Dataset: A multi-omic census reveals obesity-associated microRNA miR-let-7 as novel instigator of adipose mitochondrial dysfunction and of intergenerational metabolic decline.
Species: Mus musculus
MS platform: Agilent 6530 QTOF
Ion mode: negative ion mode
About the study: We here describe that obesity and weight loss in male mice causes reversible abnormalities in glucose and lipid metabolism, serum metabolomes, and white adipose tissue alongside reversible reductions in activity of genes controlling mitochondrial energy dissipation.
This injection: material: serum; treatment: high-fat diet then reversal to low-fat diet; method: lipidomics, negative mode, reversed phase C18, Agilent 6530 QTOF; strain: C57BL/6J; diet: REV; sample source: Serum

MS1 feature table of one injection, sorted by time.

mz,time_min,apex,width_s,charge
422.997,14.08,1.2e3,4,-
233.031,14.09,1.5e3,4,-
309.171,14.09,1.3e3,10,-
480.981,14.09,1.1e3,6,-
520.967,14.09,2.1e3,5,-
799.037,14.09,1.9e3,48,-
627.220,14.09,1.2e3,3,-
181.070,14.09,1.2e3,9,-
299.148,14.09,1.1e3,8,-
233.028,14.10,1.5e3,5,-
422.127,14.10,1.4e3,4,-
101.001,14.11,2.4e3,4,-
745.038,14.11,1.9e3,13,-
289.014,14.11,1.4e3,3,-
1045.018,14.11,1.1e3,4,-
726.987,14.11,1.1e3,5,-
650.012,14.12,1.1e3,18,-
613.013,14.13,1.8e3,13,-
464.136,14.13,1.7e3,67,-
486.992,14.13,1.3e3,14,-
423.117,14.14,1.3e3,6,-
529.011,14.15,2.4e3,4,-
253.032,14.15,2.1e3,6,-
169.061,14.15,1.3e3,11,-
227.201,14.15,1.3e3,15,-
620.025,14.15,1.3e3,9,-
142.117,14.16,1.4e3,3,-
859.015,14.16,1.2e3,8,-
881.040,14.16,1.2e3,4,-
221.001,14.16,1.1e3,8,-
903.014,14.16,1.1e3,9,-
100.998,14.17,2.2e3,10,-
449.029,14.17,1.3e3,10,-
896.993,14.17,1.2e3,10,-
609.999,14.17,1.2e3,3,-
422.131,14.18,1.5e3,7,-
448.026,14.18,1.2e3,13,-
489.301,14.18,1.1e3,10,-
308.000,14.18,2.3e3,42,-
777.014,14.18,1.4e3,3,-
289.011,14.18,1.4e3,4,-
422.992,14.18,1.3e3,10,-
620.032,14.18,1.2e3,4,-
384.937,14.19,1.9e3,18,-
233.030,14.19,1.4e3,14,-
353.209,14.19,1.3e3,30,-
203.103,14.19,1.2e3,10,-
415.305,14.21,1.2e3,17,-
594.976,14.21,1.2e3,13,-
691.999,14.22,1.5e3,121,-
448.022,14.22,1.1e3,5,-
859.024,14.22,1.1e3,5,-
881.030,14.23,1.4e3,10,-
1094.989,14.23,1.2e3,9,-
624.975,14.23,1.1e3,4,-
520.966,14.23,2.1e3,9,-
309.170,14.23,1.3e3,7,-
523.329,14.23,1.2e3,38,-
538.024,14.24,1.4e3,18,-
241.093,14.24,1.3e3,3,-
520.909,14.25,2.4e3,9,-
239.001,14.25,1.6e3,14,-
527.999,14.25,1.3e3,4,-
404.994,14.25,1.1e3,3,-
322.989,14.26,1.2e3,3,-
327.111,14.26,1.2e3,11,-
531.010,14.27,1.4e3,2,-
270.089,14.27,1.4e3,9,-
774.002,14.27,1.2e3,37,-
283.034,14.28,3.1e3,28,-
1201.027,14.28,1.3e3,40,-
1176.979,14.28,1.1e3,28,-
356.962,14.28,1.1e3,4,-
169.062,14.29,1.2e3,14,-
449.021,14.30,1.5e3,13,-
445.989,14.30,1.3e3,13,-
706.974,14.30,1.2e3,6,-
367.029,14.30,1.2e3,5,-
253.034,14.32,2.0e3,8,-
1038.023,14.32,1.2e3,22,-
922.028,14.32,1.1e3,3,-
170.007,14.33,1.1e3,9,-
101.004,14.34,2.5e3,5,-
650.995,14.34,1.5e3,43,-
241.096,14.34,1.5e3,5,-
238.998,14.34,1.4e3,3,-
301.008,14.35,1.5e3,12,-
520.962,14.36,1.8e3,5,-
233.032,14.37,1.5e3,4,-
941.015,14.37,1.3e3,31,-
239.002,14.37,1.3e3,4,-
933.005,14.37,1.1e3,14,-
404.990,14.38,1.1e3,6,-
609.995,14.39,1.3e3,11,-
367.023,14.39,1.1e3,2,-
203.030,14.40,1.8e3,7,-
217.122,14.40,1.5e3,5,-
146.969,14.40,1.3e3,20,-
487.310,14.41,1.4e3,3,-
101.000,14.42,2.7e3,5,-
225.027,14.42,2.0e3,3,-
448.032,14.42,1.5e3,14,-
732.993,14.44,1.3e3,4,-
547.022,14.45,1.2e3,4,-
